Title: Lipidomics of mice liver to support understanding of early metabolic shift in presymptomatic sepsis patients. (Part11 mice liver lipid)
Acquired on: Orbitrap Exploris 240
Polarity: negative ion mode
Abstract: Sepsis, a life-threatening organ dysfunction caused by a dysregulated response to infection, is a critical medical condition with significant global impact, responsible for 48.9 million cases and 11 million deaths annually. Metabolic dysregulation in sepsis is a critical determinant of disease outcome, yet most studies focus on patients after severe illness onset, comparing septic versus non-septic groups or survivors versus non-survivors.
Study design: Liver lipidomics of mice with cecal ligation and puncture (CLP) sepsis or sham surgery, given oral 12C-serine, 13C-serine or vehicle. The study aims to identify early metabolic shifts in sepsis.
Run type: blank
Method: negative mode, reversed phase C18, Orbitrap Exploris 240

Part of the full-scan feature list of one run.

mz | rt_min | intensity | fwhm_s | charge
461.881 | 20.64 | 6.9e4 | 19 | -
333.938 | 20.65 | 3.4e5 | 201 | -
410.956 | 20.67 | 6.0e4 | 12 | -
731.833 | 20.69 | 1.3e5 | 97 | -
732.815 | 20.69 | 5.9e4 | 13 | -
308.916 | 20.71 | 2.2e5 | 132 | -
595.859 | 20.71 | 1.8e5 | 114 | -
799.819 | 20.72 | 1.3e5 | 41 | -
597.856 | 20.74 | 6.9e4 | 40 | -
459.884 | 20.75 | 1.4e5 | 49 | -
394.890 | 20.76 | 1.3e5 | 3 | -
679.819 | 20.77 | 6.4e4 | 70 | -
663.846 | 20.78 | 1.5e5 | 136 | -
789.791 | 20.78 | 7.4e4 | 18 | -
629.828 | 20.78 | 6.5e4 | 55 | -
605.888 | 20.80 | 2.5e5 | 106 | -
391.897 | 20.82 | 1.4e5 | 170 | -
488.886 | 20.82 | 6.5e4 | 30 | -
553.874 | 20.84 | 8.3e4 | 48 | -
655.816 | 20.84 | 5.8e4 | 9 | -
325.906 | 20.85 | 7.5e4 | 78 | -
512.927 | 20.85 | 5.8e4 | 22 | -
568.840 | 20.88 | 1.9e5 | 143 | -
425.865 | 20.89 | 8.4e4 | 10 | -
444.940 | 20.92 | 7.8e4 | 11 | -
240.929 | 20.93 | 2.0e5 | 145 | -
493.852 | 20.93 | 9.8e4 | 10 | -
502.850 | 20.94 | 1.1e5 | 33 | -
653.817 | 20.94 | 8.0e4 | 35 | -
543.874 | 20.94 | 6.8e4 | 3 | -
367.906 | 20.95 | 3.5e5 | 150 | 1
561.840 | 20.95 | 8.2e4 | 31 | -
788.777 | 20.95 | 7.2e4 | 5 | -
527.872 | 20.96 | 1.6e5 | 127 | -
570.837 | 20.96 | 1.4e5 | 35 | -
458.867 | 20.96 | 8.7e4 | 57 | -
475.886 | 20.96 | 8.0e4 | 11 | -
925.763 | 20.96 | 6.5e4 | 3 | -
578.869 | 20.97 | 6.1e5 | 83 | -
442.894 | 20.97 | 5.0e5 | 108 | -
374.906 | 20.97 | 4.6e5 | 140 | -
673.874 | 20.97 | 2.3e5 | 33 | -
435.894 | 20.97 | 2.1e5 | 121 | -
636.827 | 20.97 | 1.8e5 | 101 | 1
772.801 | 20.97 | 1.5e5 | 8 | -
571.869 | 20.97 | 1.4e5 | 12 | -
774.800 | 20.97 | 1.2e5 | 24 | -
694.786 | 20.97 | 8.8e4 | 3 | -
857.777 | 20.97 | 6.8e4 | 9 | -
762.773 | 20.97 | 5.9e4 | 33 | -
306.919 | 20.98 | 6.5e5 | 213 | 1
510.881 | 20.98 | 5.9e5 | 87 | -
469.913 | 20.98 | 2.6e5 | 116 | -
580.866 | 20.98 | 2.1e5 | 54 | -
512.878 | 20.98 | 2.0e5 | 58 | -
741.861 | 20.98 | 1.7e5 | 43 | -
648.853 | 20.98 | 1.6e5 | 41 | -
706.812 | 20.98 | 1.3e5 | 9 | -
379.931 | 20.98 | 9.4e4 | 5 | -
867.807 | 20.98 | 8.7e4 | 8 | -
733.830 | 20.98 | 7.3e4 | 34 | -
646.856 | 20.99 | 5.3e5 | 25 | -
782.830 | 20.99 | 4.7e5 | 5 | 1
714.843 | 20.99 | 4.7e5 | 8 | 1
918.805 | 20.99 | 3.0e5 | 4 | -
537.901 | 20.99 | 2.7e5 | 108 | -
444.891 | 20.99 | 1.9e5 | 26 | -
352.912 | 20.99 | 1.4e5 | 9 | -
692.849 | 20.99 | 1.3e5 | 5 | -
639.856 | 20.99 | 1.2e5 | 19 | -
920.805 | 20.99 | 1.2e5 | 5 | -
840.788 | 20.99 | 1.2e5 | 11 | 1
707.844 | 20.99 | 1.1e5 | 15 | -
976.765 | 20.99 | 1.0e5 | 4 | -
1122.768 | 20.99 | 9.5e4 | 3 | -
924.756 | 20.99 | 8.6e4 | 12 | -
376.952 | 20.99 | 8.4e4 | 14 | -
1003.782 | 20.99 | 7.3e4 | 8 | -
558.872 | 20.99 | 5.9e4 | 5 | -
850.817 | 21.00 | 3.4e5 | 6 | -
594.842 | 21.00 | 2.0e5 | 60 | -
760.836 | 21.00 | 1.6e5 | 5 | -
779.825 | 21.00 | 1.5e5 | 5 | -
828.823 | 21.00 | 1.5e5 | 3 | -
376.903 | 21.00 | 1.5e5 | 63 | -
636.889 | 21.00 | 1.4e5 | 5 | -
575.863 | 21.00 | 1.2e5 | 7 | -
974.827 | 21.00 | 1.2e5 | 5 | -
1054.779 | 21.00 | 1.2e5 | 6 | -
689.848 | 21.00 | 1.1e5 | 22 | -
896.810 | 21.00 | 1.0e5 | 7 | -
488.887 | 21.00 | 1.0e5 | 5 | -
284.924 | 21.00 | 9.8e4 | 7 | -
908.776 | 21.00 | 9.6e4 | 7 | -
868.792 | 21.00 | 8.6e4 | 8 | -
825.820 | 21.00 | 8.6e4 | 4 | -
354.909 | 21.00 | 7.5e4 | 8 | -
612.896 | 21.00 | 7.4e4 | 9 | -
775.831 | 21.00 | 6.8e4 | 14 | -
705.820 | 21.00 | 6.1e4 | 9 | -
1170.703 | 21.00 | 6.0e4 | 5 | -
248.960 | 21.01 | 3.1e6 | 11 | 1
316.948 | 21.01 | 2.8e6 | 9 | 1
724.872 | 21.01 | 1.3e6 | 6 | 1
294.953 | 21.01 | 1.0e6 | 9 | 1
860.848 | 21.01 | 6.8e5 | 5 | 1
430.928 | 21.01 | 5.4e5 | 7 | 1
702.877 | 21.01 | 4.5e5 | 6 | 1
770.865 | 21.01 | 4.4e5 | 5 | 1
498.915 | 21.01 | 4.1e5 | 7 | 1
944.809 | 21.01 | 3.6e5 | 5 | 1
838.853 | 21.01 | 3.1e5 | 5 | 1
906.840 | 21.01 | 2.7e5 | 5 | -
1064.811 | 21.01 | 2.6e5 | 5 | -
986.792 | 21.01 | 2.3e5 | 5 | 1
844.802 | 21.01 | 2.3e5 | 7 | -
439.888 | 21.01 | 2.0e5 | 7 | -
1132.797 | 21.01 | 1.8e5 | 3 | -
507.876 | 21.01 | 1.7e5 | 5 | -
203.074 | 21.01 | 1.6e5 | 7 | -
852.818 | 21.01 | 1.5e5 | 7 | 1
708.829 | 21.01 | 1.5e5 | 9 | -
847.811 | 21.01 | 1.5e5 | 4 | -
711.837 | 21.01 | 1.4e5 | 5 | -
914.787 | 21.01 | 1.3e5 | 7 | 1
556.874 | 21.01 | 1.3e5 | 6 | -
624.861 | 21.01 | 1.3e5 | 8 | -
1126.776 | 21.01 | 1.2e5 | 5 | -
651.872 | 21.01 | 1.1e5 | 8 | -
1138.750 | 21.01 | 1.1e5 | 6 | -
964.799 | 21.01 | 1.0e5 | 7 | -
664.829 | 21.01 | 9.7e4 | 7 | -
960.782 | 21.01 | 9.3e4 | 7 | -
834.839 | 21.01 | 8.5e4 | 3 | -
1112.740 | 21.01 | 7.6e4 | 6 | -
762.836 | 21.01 | 7.5e4 | 7 | -
227.495 | 21.01 | 7.4e4 | 9 | -
215.869 | 21.01 | 6.8e4 | 9 | -
404.881 | 21.01 | 6.3e4 | 9 | -
547.956 | 21.01 | 6.1e4 | 5 | -
484.871 | 21.01 | 6.0e4 | 6 | -
588.897 | 21.02 | 2.4e6 | 7 | 1
520.910 | 21.02 | 2.4e6 | 7 | 1
452.922 | 21.02 | 2.4e6 | 7 | 1
384.935 | 21.02 | 2.1e6 | 8 | 1
656.885 | 21.02 | 1.6e6 | 7 | 1
202.079 | 21.02 | 1.5e6 | 8 | 1
362.941 | 21.02 | 1.5e6 | 8 | 1
226.966 | 21.02 | 1.1e6 | 10 | -
792.860 | 21.02 | 1.0e6 | 6 | 1
672.859 | 21.02 | 7.5e5 | 6 | -
604.871 | 21.02 | 7.3e5 | 6 | -
740.846 | 21.02 | 6.4e5 | 5 | -
808.834 | 21.02 | 6.2e5 | 5 | 1
566.903 | 21.02 | 5.6e5 | 7 | 1
718.854 | 21.02 | 5.0e5 | 7 | 1
235.926 | 21.02 | 4.9e5 | 7 | -
876.821 | 21.02 | 4.5e5 | 5 | 1
928.835 | 21.02 | 4.2e5 | 6 | -
203.087 | 21.02 | 4.0e5 | 9 | -
996.822 | 21.02 | 2.9e5 | 5 | -
1080.782 | 21.02 | 2.7e5 | 3 | -
371.901 | 21.02 | 2.6e5 | 5 | -
343.994 | 21.02 | 2.6e5 | 16 | -
503.881 | 21.02 | 2.4e5 | 77 | -
892.796 | 21.02 | 1.8e5 | 3 | 1
870.803 | 21.02 | 1.7e5 | 7 | 1
756.820 | 21.02 | 1.7e5 | 5 | -
643.850 | 21.02 | 1.7e5 | 5 | -
620.845 | 21.02 | 1.5e5 | 5 | -
228.964 | 21.02 | 1.4e5 | 11 | -
1048.766 | 21.02 | 1.4e5 | 7 | -
402.884 | 21.02 | 1.4e5 | 4 | -
900.822 | 21.02 | 1.4e5 | 4 | -
1148.772 | 21.02 | 1.2e5 | 7 | -
742.850 | 21.02 | 1.1e5 | 3 | -
916.801 | 21.02 | 1.1e5 | 5 | -
1044.750 | 21.02 | 9.9e4 | 7 | -
983.784 | 21.02 | 8.8e4 | 8 | -
347.003 | 21.02 | 8.3e4 | 7 | -
1051.776 | 21.02 | 8.1e4 | 5 | -
1190.750 | 21.02 | 7.9e4 | 5 | -
902.826 | 21.02 | 7.6e4 | 5 | -
1184.737 | 21.02 | 7.6e4 | 7 | -
680.882 | 21.02 | 7.3e4 | 8 | -
732.817 | 21.02 | 7.2e4 | 10 | -
982.777 | 21.02 | 7.1e4 | 7 | -
735.841 | 21.02 | 7.1e4 | 5 | -
815.822 | 21.02 | 6.3e4 | 5 | -
536.884 | 21.04 | 6.2e5 | 6 | -
786.841 | 21.04 | 5.6e5 | 5 | 1
634.890 | 21.04 | 5.0e5 | 7 | 1
854.829 | 21.04 | 4.4e5 | 5 | 1
468.896 | 21.04 | 4.4e5 | 7 | -
922.816 | 21.04 | 3.4e5 | 5 | -
1012.795 | 21.04 | 2.8e5 | 5 | 1
734.829 | 21.04 | 2.5e5 | 7 | -
866.797 | 21.04 | 2.3e5 | 7 | -
990.803 | 21.04 | 2.3e5 | 5 | 1
934.785 | 21.04 | 2.1e5 | 7 | -
